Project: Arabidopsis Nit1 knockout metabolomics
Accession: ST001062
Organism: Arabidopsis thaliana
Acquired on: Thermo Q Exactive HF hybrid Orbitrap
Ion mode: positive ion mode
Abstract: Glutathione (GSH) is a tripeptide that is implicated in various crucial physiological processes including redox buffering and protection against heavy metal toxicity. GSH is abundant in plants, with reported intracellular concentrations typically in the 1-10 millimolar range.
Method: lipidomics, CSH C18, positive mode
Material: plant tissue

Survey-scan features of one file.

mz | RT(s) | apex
755.5476 | 619 | 4.9e5
174.3944 | 619 | 4.9e5
1000.8504 | 619 | 3.8e6
710.6820 | 619 | 8.4e5
285.2580 | 619 | 7.6e5
719.6467 | 619 | 5.0e5
562.5354 | 619 | 4.8e5
271.2424 | 620 | 7.2e5
1005.8045 | 620 | 6.3e5
177.1641 | 620 | 4.4e5
279.1527 | 621 | 9.4e5
203.1797 | 621 | 1.8e6
369.3523 | 621 | 1.4e6
808.5497 | 621 | 1.4e6
666.6194 | 621 | 1.2e6
404.7785 | 621 | 1.2e6
297.2582 | 621 | 9.8e5
217.1952 | 621 | 9.0e5
205.1955 | 621 | 6.5e5
492.4053 | 621 | 5.3e5
191.1796 | 622 | 8.9e5
367.3363 | 622 | 6.2e5
149.1327 | 622 | 4.8e5
129.1024 | 624 | 4.7e5
848.7716 | 624 | 4.8e6
853.7269 | 624 | 2.3e6
163.1331 | 624 | 1.8e6
874.7872 | 625 | 2.8e6
477.4462 | 625 | 2.2e6
750.7133 | 625 | 1.5e6
209.0811 | 625 | 1.4e6
879.7427 | 625 | 1.4e6
755.6688 | 625 | 1.3e6
854.7303 | 625 | 1.2e6
413.2668 | 626 | 2.5e6
129.1024 | 627 | 4.5e5
214.1020 | 628 | 1.4e6
931.7730 | 629 | 5.3e5
920.8591 | 629 | 5.2e5
317.1152 | 629 | 5.1e5
900.8028 | 629 | 2.9e6
905.7583 | 629 | 1.5e6
926.8186 | 629 | 1.0e6
711.6065 | 630 | 3.0e6
706.6510 | 630 | 4.0e6
685.5908 | 631 | 5.1e6
700.6096 | 631 | 5.9e5
299.2739 | 631 | 5.8e5
203.1798 | 631 | 5.8e5
279.2321 | 631 | 5.2e5
694.6513 | 632 | 1.8e6
214.1056 | 632 | 6.5e5
214.1019 | 633 | 1.5e6
699.6066 | 634 | 1.2e6
724.6980 | 634 | 5.5e5
931.7738 | 635 | 7.5e5
926.8189 | 635 | 1.9e6
880.7924 | 635 | 1.2e6
698.6827 | 635 | 9.5e5
317.1153 | 635 | 4.4e5
790.7452 | 637 | 1.4e6
816.7607 | 638 | 1.4e6
821.7164 | 638 | 5.0e5
847.7316 | 640 | 3.6e6
782.7611 | 640 | 2.8e6
1027.8462 | 640 | 2.3e6
409.3835 | 640 | 1.7e6
749.6243 | 640 | 1.5e6
787.7166 | 640 | 1.4e6
410.7786 | 640 | 1.3e6
978.8503 | 640 | 1.3e6
392.7786 | 640 | 1.3e6
395.3677 | 640 | 8.3e5
327.3049 | 640 | 7.2e5
279.1414 | 640 | 5.8e5
820.5502 | 640 | 5.3e5
463.4302 | 640 | 5.3e5
338.3421 | 640 | 5.1e5
532.4402 | 640 | 5.1e5
1049.9076 | 640 | 5.0e5
425.8019 | 640 | 5.0e5
323.1971 | 640 | 5.0e5
889.5493 | 640 | 4.5e5
983.8043 | 640 | 4.4e5
563.5395 | 640 | 4.4e5
747.7238 | 640 | 4.3e5
784.5499 | 640 | 1.6e6
952.8339 | 640 | 1.2e6
144.1749 | 640 | 7.7e5
714.6768 | 640 | 5.8e5
715.5802 | 642 | 1.0e6
677.6247 | 642 | 5.4e5
173.6594 | 642 | 9.0e5
173.9103 | 642 | 4.7e5
1074.0001 | 643 | 1.1e6
285.2580 | 643 | 9.1e5
299.2737 | 643 | 7.9e5
175.1486 | 643 | 5.6e5
243.2110 | 643 | 5.7e5
161.1326 | 643 | 7.6e5
173.6643 | 643 | 5.3e5
562.5355 | 644 | 8.8e5
795.6999 | 644 | 8.1e5
257.2266 | 644 | 5.4e5
147.1171 | 644 | 4.6e5
880.7918 | 644 | 4.5e6
778.7440 | 644 | 5.9e5
613.5719 | 645 | 4.8e5
992.8444 | 646 | 4.5e6
747.6091 | 646 | 1.1e6
748.6115 | 646 | 8.6e5
885.7467 | 646 | 7.3e5
824.7718 | 646 | 5.1e5
850.7862 | 646 | 4.4e5
997.7998 | 647 | 1.9e6
738.7140 | 648 | 4.5e5
713.6219 | 648 | 4.4e5
876.8028 | 649 | 1.5e6
902.8183 | 649 | 1.2e6
409.3835 | 649 | 1.2e6
907.7736 | 649 | 6.8e5
749.6961 | 649 | 4.7e5
882.7609 | 649 | 4.4e5
414.2702 | 650 | 8.5e5
881.7571 | 650 | 6.8e5
830.7760 | 650 | 6.1e5
848.5812 | 652 | 6.3e5
424.7942 | 652 | 1.6e6
317.1152 | 652 | 6.0e5
411.7863 | 654 | 1.8e6
928.8343 | 654 | 1.2e6
187.0578 | 654 | 9.6e5
933.7900 | 654 | 6.0e5
822.5659 | 654 | 5.6e5
903.8218 | 655 | 4.6e5
978.8652 | 656 | 2.6e6
701.6222 | 656 | 8.9e5
983.8211 | 656 | 7.4e5
130.1614 | 656 | 5.5e5
129.1024 | 656 | 5.3e5
279.1455 | 657 | 5.1e5
868.8283 | 657 | 1.2e6
939.9125 | 657 | 8.4e5
696.6669 | 657 | 7.7e5
985.8220 | 657 | 6.5e5
890.7631 | 657 | 6.1e5
214.1021 | 658 | 1.4e6
413.2668 | 659 | 3.6e6
209.0811 | 659 | 2.3e6
830.7762 | 659 | 2.0e6
913.7788 | 659 | 1.9e6
191.0706 | 659 | 1.7e6
954.8497 | 659 | 1.5e6
806.5344 | 659 | 1.4e6
403.7707 | 659 | 9.3e5
167.0341 | 659 | 8.9e5
613.5718 | 659 | 8.5e5
323.1970 | 659 | 6.9e5
835.7313 | 659 | 5.5e5
423.3991 | 659 | 4.9e5
959.8055 | 660 | 5.4e5
784.5491 | 661 | 4.9e5
845.7939 | 662 | 4.9e5
823.7316 | 663 | 4.5e6
844.7921 | 663 | 8.2e5
395.3677 | 663 | 5.9e5
810.7920 | 663 | 9.7e5
562.5355 | 663 | 7.9e5
815.7475 | 663 | 7.0e5
327.3050 | 663 | 6.3e5
463.4304 | 663 | 5.5e5
726.7135 | 663 | 5.1e5
839.7051 | 663 | 4.6e5
325.2897 | 663 | 4.4e5
908.8231 | 666 | 2.8e6
425.8019 | 666 | 2.4e6
850.5975 | 666 | 9.3e5
913.7782 | 666 | 7.2e5
914.7814 | 666 | 6.9e5
163.1331 | 667 | 1.8e6
149.0193 | 667 | 6.5e5
214.1091 | 668 | 4.5e5
1025.8311 | 668 | 1.5e6
1027.8377 | 668 | 5.2e5
397.3835 | 669 | 4.0e6
747.6090 | 669 | 1.8e6
562.5356 | 669 | 1.3e6
327.3050 | 669 | 8.1e5
930.8506 | 669 | 7.8e5
953.8101 | 669 | 5.9e5
1090.9540 | 669 | 5.8e5
285.2581 | 669 | 5.3e5
852.8029 | 669 | 4.9e5
409.3834 | 669 | 4.3e5
956.8654 | 670 | 1.1e6
808.5500 | 671 | 2.0e6
405.2803 | 671 | 9.5e5
1000.8494 | 671 | 9.1e5
904.8339 | 671 | 5.6e5
404.7785 | 673 | 1.7e6
809.5535 | 673 | 1.1e6
131.1626 | 673 | 2.9e6
1026.8346 | 673 | 1.1e6
858.8073 | 673 | 7.3e5
236.0727 | 674 | 1.8e6
141.0006 | 674 | 5.0e6
214.1021 | 674 | 1.4e6
279.1528 | 675 | 9.9e5
982.8807 | 676 | 5.2e5
613.5717 | 676 | 4.7e5
912.8457 | 676 | 1.1e6
915.7943 | 676 | 8.9e5
957.8695 | 676 | 5.7e5
1032.9120 | 677 | 4.4e5
424.7940 | 677 | 6.4e5
214.1090 | 677 | 4.3e5
910.8389 | 678 | 4.1e6
722.6824 | 678 | 3.6e6
727.6376 | 678 | 2.1e6
1006.8963 | 678 | 1.4e6
1011.8518 | 678 | 4.5e5
847.8110 | 678 | 8.3e5
411.7863 | 679 | 6.1e5
846.8074 | 680 | 1.5e6
413.8019 | 680 | 1.3e6
826.5974 | 680 | 4.4e5
163.1331 | 681 | 2.0e6
324.2173 | 681 | 8.0e5
369.3526 | 681 | 5.0e5
121.0286 | 681 | 4.4e5
413.2668 | 682 | 3.5e6
206.0896 | 682 | 1.8e6
216.9230 | 682 | 9.5e5
226.9516 | 682 | 9.1e5
317.1153 | 682 | 7.6e5
863.7630 | 682 | 6.8e5
279.1776 | 682 | 5.8e5
352.2489 | 682 | 5.3e5
279.1738 | 682 | 4.4e5
858.8075 | 682 | 2.0e6
982.8814 | 682 | 4.7e5
159.0113 | 683 | 1.3e6
898.8387 | 683 | 2.8e6
903.7943 | 683 | 6.9e5
910.8390 | 685 | 2.8e6
915.7940 | 685 | 8.2e5
806.5341 | 685 | 4.9e5
784.5500 | 685 | 3.7e6
392.7785 | 685 | 2.6e6
851.7630 | 685 | 9.8e5
545.5091 | 687 | 2.0e6
846.8079 | 687 | 1.9e6
852.7661 | 687 | 6.7e5
983.8481 | 689 | 1.9e6
682.6379 | 689 | 1.2e6
426.3036 | 689 | 6.7e5
998.8187 | 689 | 6.5e5
1004.9053 | 689 | 4.9e5
698.6611 | 690 | 7.0e5
982.8445 | 690 | 5.1e6
681.6346 | 690 | 2.5e6
425.8019 | 690 | 1.1e6
997.8146 | 690 | 9.1e5
1003.8972 | 690 | 6.0e5
958.8808 | 690 | 5.1e5
980.8988 | 690 | 4.7e5
880.8341 | 692 | 5.2e5
214.0995 | 694 | 1.1e6
150.0269 | 694 | 3.8e6
338.3421 | 694 | 4.6e5
397.3835 | 695 | 6.7e5
130.1614 | 696 | 5.9e5
808.5505 | 696 | 9.7e5
1059.0012 | 696 | 9.3e5
150.0269 | 697 | 3.6e6
886.8387 | 697 | 2.3e6
848.8232 | 697 | 1.4e6
404.7787 | 697 | 9.3e5
380.2799 | 697 | 7.9e5
613.5721 | 697 | 5.0e5
1034.9279 | 697 | 4.7e5
214.1057 | 698 | 6.8e5
135.1169 | 698 | 1.2e6
707.6722 | 699 | 2.9e6
386.3782 | 699 | 2.5e6
369.3878 | 699 | 2.1e6
378.1806 | 699 | 1.3e6
181.4269 | 699 | 1.3e6
369.3015 | 699 | 1.3e6
360.8292 | 699 | 1.2e6
301.2893 | 699 | 1.1e6
1016.9171 | 699 | 9.6e5
737.6961 | 699 | 9.5e5
367.3377 | 699 | 7.3e5
261.2579 | 699 | 7.0e5
159.1170 | 699 | 7.0e5
179.1797 | 699 | 6.8e5
752.7252 | 699 | 6.4e5
447.3474 | 699 | 6.3e5
288.2771 | 699 | 5.9e5
258.2303 | 699 | 5.9e5
131.0857 | 699 | 5.6e5
128.0622 | 699 | 4.6e5
173.1329 | 699 | 4.5e5
175.1484 | 700 | 5.1e6
147.1170 | 700 | 4.7e6
181.1710 | 700 | 3.8e6
369.3168 | 700 | 3.1e6
149.1327 | 700 | 2.8e6
203.1797 | 700 | 2.7e6
219.2110 | 700 | 2.6e6
181.1762 | 700 | 2.5e6
259.2424 | 700 | 2.5e6
189.1640 | 700 | 2.4e6
181.4218 | 700 | 2.0e6
229.1954 | 700 | 2.0e6
233.2267 | 700 | 1.8e6
215.1798 | 700 | 1.7e6
133.1013 | 700 | 1.7e6
217.1954 | 700 | 1.6e6
273.2579 | 700 | 1.6e6
285.2580 | 700 | 1.5e6
369.3089 | 700 | 1.5e6
313.2892 | 700 | 1.4e6
205.1954 | 700 | 1.4e6
247.2423 | 700 | 1.4e6
163.1482 | 700 | 1.3e6
745.6278 | 700 | 1.2e6
245.2268 | 700 | 1.1e6
201.1640 | 700 | 9.9e5
193.1956 | 700 | 9.2e5
1079.0270 | 701 | 9.7e5
372.3612 | 701 | 4.1e6
257.2266 | 701 | 3.3e6
287.2737 | 701 | 2.2e6
371.3123 | 701 | 2.0e6
367.4083 | 701 | 1.9e6
724.7572 | 701 | 1.8e6
725.7766 | 701 | 1.4e6
751.7074 | 701 | 1.2e6
271.2424 | 701 | 1.1e6
241.1952 | 701 | 8.7e5
360.8354 | 701 | 8.6e5
299.2737 | 701 | 8.1e5
732.6620 | 701 | 6.1e5
738.7014 | 701 | 6.0e5
746.6308 | 701 | 5.7e5
214.1471 | 702 | 6.6e5
214.1020 | 703 | 1.3e6
812.5804 | 704 | 8.2e5
413.8018 | 704 | 4.6e5
912.8548 | 704 | 4.6e5
886.8383 | 704 | 3.8e6
926.8702 | 704 | 3.4e6
613.5715 | 704 | 5.6e5
836.8224 | 704 | 4.6e5
952.8856 | 705 | 1.3e6
891.7932 | 705 | 4.8e5
698.6614 | 706 | 9.1e5
1005.9141 | 706 | 5.6e5
999.8303 | 706 | 5.1e5
983.8570 | 706 | 4.5e6
681.6343 | 706 | 2.5e6
214.1014 | 706 | 1.3e6
784.5496 | 708 | 2.4e6
392.7783 | 708 | 1.6e6
216.9230 | 708 | 6.4e5
545.5090 | 708 | 1.3e6
302.1448 | 708 | 1.9e6
874.8390 | 708 | 1.0e6
919.8253 | 708 | 8.3e5
619.6185 | 708 | 7.6e5
226.9515 | 708 | 6.6e5
908.8653 | 711 | 1.2e6
966.9015 | 711 | 1.1e6
413.2667 | 711 | 2.6e6
324.2172 | 711 | 5.9e5
141.0006 | 712 | 4.3e6
214.1017 | 713 | 1.3e6
874.8388 | 713 | 5.7e5
1049.9044 | 714 | 1.6e6
749.6966 | 714 | 7.8e5
824.8233 | 714 | 5.9e5
420.8100 | 714 | 4.9e5
840.6125 | 714 | 4.7e5
1127.0633 | 716 | 1.6e6
812.5812 | 716 | 5.8e5
369.3522 | 717 | 1.2e6
784.5498 | 717 | 6.3e5
864.8541 | 717 | 5.7e5
392.7784 | 717 | 5.3e5
914.8704 | 718 | 3.0e6
980.9175 | 718 | 2.4e6
698.6614 | 718 | 7.4e5
214.0709 | 718 | 4.4e5
681.6345 | 718 | 1.9e6
959.8570 | 718 | 1.3e6
1019.2884 | 718 | 1.1e6
1017.7882 | 718 | 7.4e5
619.6186 | 719 | 9.2e5
